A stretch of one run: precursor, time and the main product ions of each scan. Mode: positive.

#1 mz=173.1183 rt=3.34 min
105.031		12
109.107		25
125.094		23
131.083		21
137.095		30
145.060		16
150.018		21
155.075		12
155.106		25
173.120		100

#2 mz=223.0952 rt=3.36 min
105.034		14
143.059		11
165.081		8
177.114		7
181.116		13
183.104		11
205.121		13
207.131		8
217.080		7
223.092		100

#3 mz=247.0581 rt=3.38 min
99.050		64
105.021		46
105.038		32
124.085		34
177.110		30
189.102		100
213.114		32
221.081		41
228.141		36
229.110		42

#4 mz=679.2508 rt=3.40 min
335.195		3
337.104		50
338.106		6
351.198		7
363.176		5
365.135		100
365.186		4
366.136		12
367.143		4
367.212		4

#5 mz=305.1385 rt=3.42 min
94.062		7
99.043		12
105.035		6
149.054		7
152.025		6
199.015		6
247.150		6
303.155		9
303.171		8
305.137		100

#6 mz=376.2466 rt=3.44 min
85.024		8
149.029		7
161.086		7
163.115		9
169.076		7
176.084		8
223.072		8
343.222		8
357.171		7
376.252		100

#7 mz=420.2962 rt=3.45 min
97.062		23
149.049		49
161.062		21
211.101		53
229.139		45
233.080		32
249.074		21
402.258		24
418.282		22
420.298		100

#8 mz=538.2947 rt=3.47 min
133.092		20
177.115		13
254.140		12
295.156		12
325.201		13
337.114		27
339.160		10
347.061		10
535.283		13
538.297		100

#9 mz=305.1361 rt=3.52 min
137.054		8
168.142		7
250.184		11
267.160		10
267.179		12
269.162		8
277.093		7
285.173		7
303.086		8
305.138		100

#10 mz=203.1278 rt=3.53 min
95.086		31
101.024		31
121.079		34
123.117		72
157.140		30
159.063		29
184.143		28
187.093		30
187.131		40
203.131		100

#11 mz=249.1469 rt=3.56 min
109.102		4
129.055		5
187.109		4
209.112		4
215.100		5
215.146		5
216.147		4
229.067		4
233.075		4
249.145		100

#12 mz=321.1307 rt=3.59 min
95.089		7
147.181		7
175.083		9
205.099		9
215.012		7
262.133		8
287.154		8
305.121		7
319.138		9
321.133		100

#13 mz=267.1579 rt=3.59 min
123.044		6
197.018		7
207.100		13
213.051		7
231.131		7
241.040		7
251.206		6
262.993		6
265.253		7
267.156		100

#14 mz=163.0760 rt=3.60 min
105.015		3
105.038		26
106.033		9
163.073		100

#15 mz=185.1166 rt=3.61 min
95.046		16
111.040		15
111.089		24
121.096		22
141.072		19
149.131		14
160.972		14
169.084		17
181.103		22
185.115		100

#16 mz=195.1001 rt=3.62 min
95.080		24
105.019		28
105.045		26
131.035		7
131.964		28
149.103		40
149.130		27
159.118		14
177.112		30
195.098		100

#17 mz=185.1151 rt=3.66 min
99.060		27
107.083		53
127.067		61
139.076		95
139.122		100
152.080		16
160.973		62
163.124		56
167.108		47
168.100		44

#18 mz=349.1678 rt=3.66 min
163.073		8
175.048		10
212.146		9
291.156		9
305.152		9
347.090		8
347.180		9
347.220		17
347.271		9
349.170		100

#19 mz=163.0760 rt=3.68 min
101.096		5
105.008		4
105.038		33
107.069		7
108.080		7
113.959		5
122.095		7
145.094		7
160.904		7
163.073		100

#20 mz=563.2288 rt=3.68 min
247.097		5
249.059		4
249.111		36
249.148		5
250.117		5
251.126		5
335.216		5
337.103		100
338.107		26
365.135		8

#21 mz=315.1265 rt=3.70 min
105.035		11
107.050		34
133.067		22
134.068		4
149.060		100
150.066		14
177.088		7
191.107		12
296.139		4
297.150		8

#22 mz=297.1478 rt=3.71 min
107.048		39
111.079		38
133.070		100
177.093		38
191.093		56
209.101		37
247.089		50
295.126		48
295.166		50
295.195		71

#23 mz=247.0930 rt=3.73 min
109.101		6
124.084		6
187.093		7
204.069		7
205.111		4
212.884		5
225.090		9
227.159		8
231.162		5
247.090		100

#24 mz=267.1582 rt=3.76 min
93.057		16
105.071		18
109.101		29
151.066		16
177.130		16
183.088		20
189.098		19
249.143		35
265.085		15
267.155		100

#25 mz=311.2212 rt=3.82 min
125.092		36
127.111		49
169.113		70
211.148		54
211.177		38
275.196		35
293.150		39
293.169		41
293.205		100
295.191		65

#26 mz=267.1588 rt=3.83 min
127.145		12
131.074		12
137.092		14
137.969		11
148.121		12
165.097		14
165.126		12
177.112		14
222.154		12
267.155		100

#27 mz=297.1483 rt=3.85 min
107.053		70
177.123		56
199.074		67
209.101		51
223.076		70
237.078		63
279.128		76
279.152		100
295.158		54
295.230		67

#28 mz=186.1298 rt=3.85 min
125.100		31
139.119		33
144.147		44
145.102		58
160.983		43
163.015		55
163.100		44
163.114		56
167.106		100
181.126		47

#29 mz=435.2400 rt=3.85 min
101.059		17
217.131		15
218.087		24
233.077		33
367.154		14
390.181		14
419.305		15
433.229		71
433.265		31
435.240		100

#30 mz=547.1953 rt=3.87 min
89.060		2
233.037		2
233.080		20
234.084		4
335.186		5
337.105		100
338.015		2
338.110		19
339.104		2
545.258		3

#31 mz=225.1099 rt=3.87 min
105.871		6
106.078		8
170.971		6
184.992		7
185.043		8
207.140		8
208.146		10
209.155		7
221.045		6
225.113		100

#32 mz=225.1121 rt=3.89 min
84.091		9
99.045		7
127.085		7
153.095		8
165.029		9
201.105		9
207.101		7
209.126		11
209.160		8
225.109		100

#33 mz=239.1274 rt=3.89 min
105.028		16
109.099		14
110.080		17
123.091		26
125.103		16
163.077		100
178.060		17
205.101		14
221.207		17
223.125		16

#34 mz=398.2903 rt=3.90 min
112.076		11
196.165		6
284.185		28
296.164		6
380.276		6
382.277		6
396.123		7
396.218		8
396.257		21
398.290		100

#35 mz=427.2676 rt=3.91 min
147.057		4
181.090		5
249.015		4
261.074		5
263.110		6
294.178		4
363.213		7
425.143		10
425.223		21
427.266		100

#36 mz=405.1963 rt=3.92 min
173.121		49
193.164		56
199.100		56
227.131		63
233.087		60
243.118		54
269.140		64
385.214		89
387.200		100
403.238		60

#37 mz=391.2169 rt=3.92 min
125.100		18
217.145		37
227.133		28
231.126		27
245.132		27
373.219		100
374.185		21
374.229		36
389.192		21
389.237		22

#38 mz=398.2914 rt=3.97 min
112.076		7
149.062		17
189.071		8
212.164		15
268.187		9
293.098		7
396.209		6
396.236		9
396.276		18
398.289		100

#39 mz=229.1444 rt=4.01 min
103.017		20
148.988		16
149.040		15
149.060		13
155.103		23
173.130		17
207.032		15
209.037		24
211.099		14
229.146		100

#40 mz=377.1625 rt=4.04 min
105.033		20
160.988		13
178.997		9
191.061		6
197.011		11
215.021		7
258.102		100
295.091		14
313.097		27
314.107		7

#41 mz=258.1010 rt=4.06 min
105.033		100
163.077		90
164.074		61
178.998		25
191.061		34
197.011		36
215.020		65
239.130		29
240.137		72
258.100		61

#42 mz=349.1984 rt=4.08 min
107.040		11
110.065		9
111.068		10
194.138		12
219.054		9
276.200		9
333.199		14
347.147		17
347.200		12
349.198		100

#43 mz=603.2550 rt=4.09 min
243.098		2
261.110		43
262.121		4
365.004		2
365.136		100
365.195		6
366.139		25
367.141		3
367.210		6

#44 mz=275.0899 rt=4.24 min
97.070		81
115.077		80
133.087		87
135.114		72
163.146		100
189.114		97
222.148		87
234.079		90
249.200		75
258.195		74

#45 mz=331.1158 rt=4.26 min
119.077		3
149.060		13
163.113		4
173.118		3
221.179		3
275.204		3
279.234		3
293.217		4
329.194		5
331.112		100

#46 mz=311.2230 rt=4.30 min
149.062		49
165.130		55
229.200		38
257.195		41
275.206		89
291.199		40
292.194		43
293.187		81
293.217		100
294.215		54

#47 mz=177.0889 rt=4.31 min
133.102		7
177.091		100

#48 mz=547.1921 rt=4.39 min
184.072		7
233.074		16
261.113		3
285.101		4
335.195		3
337.105		100
338.051		4
338.103		19
339.126		3
545.351		4

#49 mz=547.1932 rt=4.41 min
233.079		15
234.082		3
261.109		4
335.178		4
337.052		13
337.103		100
338.047		3
338.111		15
339.108		4
545.288		5

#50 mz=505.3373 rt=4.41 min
218.075		8
233.073		11
245.142		9
261.114		12
263.130		8
264.132		8
267.155		8
503.250		9
503.302		13
505.332		100

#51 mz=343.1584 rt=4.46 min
105.033		16
133.104		4
139.109		6
149.066		11
163.076		100
164.078		9
179.075		12
211.133		5
291.133		6
309.206		7

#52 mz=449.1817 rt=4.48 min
147.111		4
163.074		6
174.081		4
233.070		10
335.165		4
429.250		4
447.199		7
447.245		12
447.280		7
449.178		100

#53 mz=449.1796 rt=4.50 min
245.133		4
259.151		3
261.095		2
333.063		3
333.102		8
428.241		2
429.247		7
433.239		3
447.219		4
449.179		100

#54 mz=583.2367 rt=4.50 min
201.131		5
267.160		8
337.110		5
343.159		9
463.197		15
523.224		19
524.226		6
580.365		7
581.295		6
583.236		100

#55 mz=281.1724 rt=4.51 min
99.076		5
168.023		5
201.175		5
211.038		6
211.074		8
212.078		6
213.183		5
239.109		5
264.141		7
281.170		100

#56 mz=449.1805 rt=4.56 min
149.023		17
149.044		10
193.086		17
229.069		9
237.073		11
241.151		19
259.154		17
429.247		25
447.219		10
449.179		100

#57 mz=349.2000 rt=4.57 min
97.100		3
105.030		4
149.067		3
223.136		3
235.118		3
267.136		3
270.093		3
333.215		3
347.183		40
349.199		100

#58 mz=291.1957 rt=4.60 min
95.091		19
138.106		24
159.117		22
161.092		29
183.116		24
193.147		19
235.203		22
269.006		20
275.204		38
291.192		100

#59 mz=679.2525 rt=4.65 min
337.102		59
338.110		11
339.118		5
349.196		7
351.216		5
353.235		8
365.138		100
366.141		23
367.250		49
368.257		12

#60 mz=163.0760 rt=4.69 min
105.019		11
105.036		78
106.039		9
107.071		8
107.090		7
120.993		6
121.029		8
122.100		10
163.073		100

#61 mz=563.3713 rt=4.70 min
233.080		4
261.117		4
337.089		4
353.091		20
353.215		3
354.116		5
401.209		3
561.278		4
561.347		6
563.376		100

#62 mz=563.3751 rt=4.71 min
227.130		5
233.083		3
239.108		3
261.110		5
351.208		3
353.107		9
353.164		3
354.102		5
561.326		5
563.376		100

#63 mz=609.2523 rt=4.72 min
169.099		12
227.144		12
261.114		9
337.111		13
365.148		10
429.197		13
489.198		17
549.230		35
607.324		12
609.252		100

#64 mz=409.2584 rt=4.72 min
99.041		4
187.097		5
197.060		5
219.149		4
321.219		4
391.269		5
392.202		6
407.245		21
407.322		6
409.256		100

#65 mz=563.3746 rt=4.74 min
233.072		9
261.102		9
277.225		7
337.073		7
337.105		16
351.214		7
398.218		7
561.309		12
561.347		13
563.375		100

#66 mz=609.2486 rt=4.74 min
227.147		43
261.107		39
267.160		27
337.099		34
365.138		100
367.248		19
489.223		26
549.222		51
607.318		25
607.386		22

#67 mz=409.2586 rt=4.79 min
140.825		3
217.043		4
224.210		3
229.156		4
343.082		3
406.983		3
407.200		5
407.247		9
407.317		5
409.257		100

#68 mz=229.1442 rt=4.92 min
103.043		42
137.064		42
149.066		35
155.915		51
173.119		100
174.122		43
184.135		36
187.109		36
193.122		35
196.148		39

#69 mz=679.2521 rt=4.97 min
333.202		3
335.221		14
337.009		3
337.101		42
338.112		5
365.135		100
365.239		3
366.136		17
367.215		7
677.316		3

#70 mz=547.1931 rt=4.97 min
233.045		9
233.079		22
261.108		10
309.217		8
335.220		15
337.105		100
338.110		21
545.301		9
545.325		7
545.353		8

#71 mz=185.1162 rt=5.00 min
105.075		70
127.150		85
149.104		79
166.087		55
168.095		100

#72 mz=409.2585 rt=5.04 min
97.067		4
165.086		4
199.071		4
216.078		5
239.165		5
242.089		5
251.148		4
294.161		4
407.236		30
409.255		100

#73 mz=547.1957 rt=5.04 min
171.099		4
233.079		14
234.080		4
261.104		11
307.106		8
335.212		10
337.106		100
338.110		15
387.244		5
545.320		4

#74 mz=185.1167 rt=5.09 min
98.110		3
99.077		5
115.998		4
119.004		6
121.107		4
139.113		4
163.099		5
167.065		6
167.111		4
185.115		100

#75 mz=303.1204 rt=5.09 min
130.099		7
179.111		5
190.128		6
191.101		6
284.156		11
285.226		6
286.182		7
301.122		6
301.273		7
303.118		100

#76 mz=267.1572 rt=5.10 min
97.035		8
167.073		7
203.165		7
231.176		7
250.147		8
251.168		7
251.206		13
265.136		7
265.185		9
267.155		100

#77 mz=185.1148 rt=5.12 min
125.053		6
125.088		5
149.100		3
167.111		5
185.113		100

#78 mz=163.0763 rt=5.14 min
89.060		6
101.097		6
104.999		7
105.036		32
106.039		7
107.064		7
131.027		7
163.078		100

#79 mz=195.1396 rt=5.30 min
93.068		59
95.081		60
105.076		76
107.044		55
123.096		56
135.122		100
149.109		62
159.094		60
177.124		99
177.158		56

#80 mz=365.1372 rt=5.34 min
149.101		1
163.070		1
171.116		2
227.203		2
241.137		1
363.131		3
363.159		3
363.218		6
363.250		2
365.136		100

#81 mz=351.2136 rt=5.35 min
171.092		12
207.101		100
208.104		22
221.109		35
263.132		15
293.221		16
317.220		15
349.192		24
349.236		34
351.212		100

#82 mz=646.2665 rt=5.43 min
149.060		80
150.064		7
315.124		63
316.125		12
317.130		3
332.149		20
333.154		3
333.203		3
337.104		100
338.112		2

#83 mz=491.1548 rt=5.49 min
105.033		65
149.058		42
267.051		18
285.068		24
334.048		14
334.097		100
371.080		17
389.096		19
475.082		32
475.113		40

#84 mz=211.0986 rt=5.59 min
97.095		7
105.032		63
123.054		13
129.059		9
141.087		9
148.999		9
149.056		100
165.130		6
175.090		7
211.096		21

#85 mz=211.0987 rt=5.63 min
105.029		39
123.024		8
149.031		15
149.058		100
150.064		20
165.066		6
183.040		8
193.056		5
193.112		5
211.097		14

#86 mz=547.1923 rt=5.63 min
233.078		14
234.088		4
261.112		4
319.222		6
337.106		100
337.233		3
338.108		23
339.108		2
545.182		18
545.358		7

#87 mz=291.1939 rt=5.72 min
84.038		1
93.071		1
107.088		1
165.095		1
187.154		1
235.157		1
247.207		1
268.020		1
275.203		2
291.193		100

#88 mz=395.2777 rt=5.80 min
85.017		5
125.002		6
149.066		6
168.118		5
279.138		7
331.249		7
393.125		9
393.196		8
393.258		8
395.273		100

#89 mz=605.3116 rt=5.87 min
291.190		6
319.220		6
335.222		4
337.105		100
337.238		11
338.110		18
339.112		3
365.137		15
366.134		6
603.324		3

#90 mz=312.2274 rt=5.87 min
107.085		15
109.074		11
109.103		16
149.059		41
195.134		18
275.205		17
293.175		12
293.216		100
294.222		19
295.221		10

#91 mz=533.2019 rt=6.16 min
105.034		30
133.086		20
160.987		10
163.075		46
164.074		9
177.115		12
362.127		100
399.111		33
503.138		33
521.146		19

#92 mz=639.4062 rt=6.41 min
177.112		2
293.210		5
297.250		2
319.213		2
337.107		2
341.207		11
341.266		4
365.128		2
553.299		2
639.404		100

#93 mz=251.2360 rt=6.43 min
136.128		18
169.152		100
181.156		67
191.127		42
206.903		11
209.131		35
216.193		40
225.218		18
235.231		31

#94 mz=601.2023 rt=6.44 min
177.113		6
233.075		7
261.107		5
279.234		4
283.258		7
319.221		4
365.135		21
366.148		5
381.107		4
601.203		100

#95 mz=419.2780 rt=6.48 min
99.086		2
127.146		2
133.086		3
163.031		2
163.076		14
164.080		4
177.119		3
239.131		5
239.156		4
419.276		100

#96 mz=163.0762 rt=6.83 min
105.017		7
105.034		36
105.123		5
163.078		100

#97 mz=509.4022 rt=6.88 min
99.081		30
133.086		68
177.114		50
184.074		36
293.199		43
311.213		30
327.202		47
491.359		42
507.359		37
509.407		100

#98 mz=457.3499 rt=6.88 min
127.080		4
133.079		3
189.162		3
207.174		8
213.155		3
271.086		6
327.140		3
455.278		4
455.354		24
457.346		100

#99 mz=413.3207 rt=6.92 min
148.060		2
176.155		3
181.121		3
254.265		2
268.995		2
284.225		3
299.127		3
364.285		3
411.201		3
413.320		100

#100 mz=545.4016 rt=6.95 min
95.092		3
185.135		2
233.076		3
245.138		4
247.136		3
261.114		3
337.105		16
338.082		2
543.346		4
545.404		100

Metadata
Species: Homo sapiens
Acquired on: maXis
Sample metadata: treatment: decomposition of donor body outdoors; clinical group: deceased; material: skin swab; method: reverse phase C18, positive ESI, maXis II; extract: 80% methanol
Title: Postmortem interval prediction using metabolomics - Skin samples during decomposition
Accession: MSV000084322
